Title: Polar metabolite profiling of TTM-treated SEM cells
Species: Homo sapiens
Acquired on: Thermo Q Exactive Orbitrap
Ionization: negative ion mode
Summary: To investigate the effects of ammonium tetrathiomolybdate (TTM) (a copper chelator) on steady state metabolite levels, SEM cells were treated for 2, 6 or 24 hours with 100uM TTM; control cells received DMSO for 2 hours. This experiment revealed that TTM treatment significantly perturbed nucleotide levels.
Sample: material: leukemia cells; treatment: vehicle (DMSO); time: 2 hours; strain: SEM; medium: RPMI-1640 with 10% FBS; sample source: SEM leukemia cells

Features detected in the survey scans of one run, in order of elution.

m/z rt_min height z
285.025 7.12 4.5e5 -
435.077 7.12 4.4e5 -
166.998 7.12 4.3e5 -
188.056 7.12 4.1e5 -
379.088 7.12 4.1e5 -
109.029 7.12 3.8e5 -
306.082 7.12 3.6e5 -
393.104 7.12 3.5e5 -
173.045 7.12 3.3e5 -
328.067 7.12 3.3e5 -
124.988 7.12 2.9e5 -
100.985 7.12 2.8e5 -
475.108 7.12 2.6e5 -
275.057 7.12 2.6e5 -
81.046 7.12 2.6e5 -
278.059 7.12 2.4e5 -
378.970 7.12 2.2e5 -
256.236 7.12 2.2e5 -
288.072 7.14 1.8e6 1
321.063 7.14 1.7e6 -
125.024 7.14 1.4e6 -
269.030 7.14 1.3e6 -
361.077 7.14 1.3e6 -
293.068 7.14 1.1e6 -
155.035 7.14 8.4e5 -
279.072 7.14 5.9e5 -
176.056 7.14 5.0e5 -
320.068 7.14 4.9e5 -
157.050 7.14 4.7e5 -
388.088 7.14 4.6e5 -
345.046 7.14 4.5e5 -
133.014 7.14 4.5e5 -
233.066 7.14 4.1e5 -
251.077 7.14 3.5e5 -
267.061 7.14 2.9e5 -
202.035 7.14 2.7e5 -
150.002 7.14 2.2e5 -
249.042 7.16 3.8e6 1
263.057 7.16 2.5e6 -
166.054 7.16 1.9e6 -
377.053 7.16 1.5e6 -
248.045 7.16 7.8e5 -
245.038 7.16 6.3e5 -
375.074 7.16 5.4e5 -
262.064 7.16 5.1e5 -
323.078 7.16 4.5e5 -
333.063 7.16 4.0e5 -
331.047 7.16 4.0e5 -
376.057 7.16 3.4e5 -
345.063 7.16 3.2e5 -
358.078 7.16 2.9e5 -
111.020 7.16 2.8e5 -
102.019 7.16 2.6e5 -
236.077 7.16 2.6e5 -
266.998 7.16 2.5e5 -
107.023 7.18 2.9e6 -
245.077 7.18 1.1e6 -
276.040 7.18 1.1e6 -
289.036 7.18 5.0e5 -
191.025 7.18 3.7e5 -
360.093 7.18 2.9e5 -
290.087 7.18 2.9e5 -
228.062 7.19 1.1e6 -
208.993 7.19 9.6e5 -
278.040 7.19 5.4e5 -
118.004 7.19 3.0e5 -
301.037 7.21 6.9e5 -
311.007 7.21 6.7e5 -
95.980 7.21 5.1e5 -
181.014 7.21 4.8e5 -
91.022 7.21 3.7e5 -
784.151 7.21 2.5e5 -
151.061 7.23 6.3e5 -
308.991 7.23 3.5e5 -
183.041 7.25 4.8e5 -
171.102 7.29 3.8e5 -
397.007 7.31 8.7e5 -
399.023 7.31 7.4e5 -
366.970 7.31 7.1e5 -
423.022 7.31 4.7e5 -
185.056 7.33 1.3e6 -
316.106 7.33 5.4e5 -
219.118 7.33 4.7e5 -
199.170 7.33 4.5e5 -
211.045 7.35 2.9e6 -
219.042 7.35 2.7e6 -
255.006 7.35 1.3e6 -
195.029 7.35 4.2e5 -
132.030 7.35 3.6e5 -
91.731 7.35 3.4e5 -
219.023 7.37 3.1e6 -
72.993 7.37 2.7e6 -
104.990 7.37 2.3e6 -
180.066 7.37 2.2e6 -
218.945 7.37 4.4e5 -
190.093 7.39 2.5e6 -
105.048 7.39 2.0e6 -
318.044 7.39 1.3e6 -
235.990 7.39 3.3e5 -
149.045 7.41 1.9e6 -
105.027 7.41 1.6e6 -
296.062 7.41 1.1e6 -
135.945 7.41 4.2e5 -
322.980 7.41 4.2e5 -
96.009 7.41 3.9e5 -
146.975 7.43 1.5e6 -
254.000 7.43 1.5e6 -
215.067 7.43 1.2e6 -
304.035 7.43 7.6e5 -
301.037 7.43 6.1e5 -
283.263 7.43 5.4e5 -
235.995 7.43 5.3e5 -
155.046 7.43 4.8e5 -
260.077 7.43 4.6e5 -
276.024 7.43 3.6e5 -
166.998 7.43 2.9e5 -
376.088 7.43 2.9e5 -
213.040 7.44 2.5e6 -
426.034 7.44 1.2e6 -
101.005 7.44 9.8e5 -
192.023 7.44 3.6e5 -
428.050 7.44 3.5e5 -
400.036 7.46 7.9e5 -
105.028 7.46 7.1e5 -
347.042 7.46 3.6e5 -
308.990 7.46 3.5e5 -
166.051 7.46 3.1e5 -
401.123 7.48 8.5e5 -
378.115 7.48 4.9e5 -
283.045 7.48 4.2e5 -
272.077 7.48 4.2e5 -
306.035 7.48 3.4e5 -
225.040 7.48 3.1e5 -
187.072 7.50 1.8e6 -
363.093 7.50 6.4e5 -
632.059 7.50 4.4e5 -
102.019 7.50 4.4e5 -
324.065 7.50 4.3e5 -
301.084 7.50 3.8e5 -
198.040 7.50 3.1e5 -
191.025 7.50 2.8e5 -
292.066 7.52 1.9e6 -
287.040 7.52 1.4e6 -
203.037 7.52 1.1e6 -
251.040 7.52 8.9e5 -
216.023 7.52 6.3e5 -
174.040 7.52 5.6e5 -
320.068 7.52 5.1e5 -
116.035 7.52 3.9e5 -
338.018 7.52 3.8e5 -
416.946 7.52 3.3e5 -
407.083 7.52 3.3e5 -
170.009 7.52 3.3e5 -
617.090 7.52 2.8e5 -
297.008 7.54 2.9e6 -
329.032 7.54 1.7e6 1
320.042 7.54 1.7e6 -
100.040 7.54 9.0e5 -
449.074 7.54 8.8e5 -
296.012 7.54 7.9e5 -
319.047 7.54 7.8e5 -
593.958 7.54 4.9e5 -
221.066 7.54 4.8e5 -
340.034 7.54 4.8e5 -
354.067 7.54 4.4e5 -
232.046 7.54 4.3e5 -
124.040 7.54 3.4e5 -
136.040 7.54 3.4e5 -
126.019 7.54 3.0e5 -
248.077 7.54 2.9e5 -
112.985 7.54 2.6e5 -
206.030 7.56 1.5e6 -
230.066 7.56 1.0e6 -
233.066 7.56 4.2e5 -
200.037 7.56 4.0e5 -
389.053 7.56 4.0e5 -
376.069 7.56 3.7e5 -
188.056 7.56 2.6e5 -
229.035 7.58 2.3e6 -
419.034 7.58 7.9e5 -
118.014 7.58 5.9e5 -
286.056 7.58 5.5e5 -
130.018 7.58 5.0e5 -
375.056 7.58 4.8e5 -
142.051 7.58 3.7e5 -
185.986 7.58 3.6e5 -
199.170 7.58 3.5e5 -
289.036 7.58 3.3e5 -
302.088 7.58 3.3e5 -
433.098 7.58 3.2e5 -
312.072 7.58 3.0e5 -
274.037 7.58 2.9e5 -
187.097 7.58 2.5e5 -
417.083 7.58 2.4e5 -
301.056 7.60 2.0e6 -
262.056 7.60 1.5e6 -
331.047 7.60 1.0e6 -
232.063 7.60 1.0e6 -
408.095 7.60 9.9e5 -
186.040 7.60 9.1e5 -
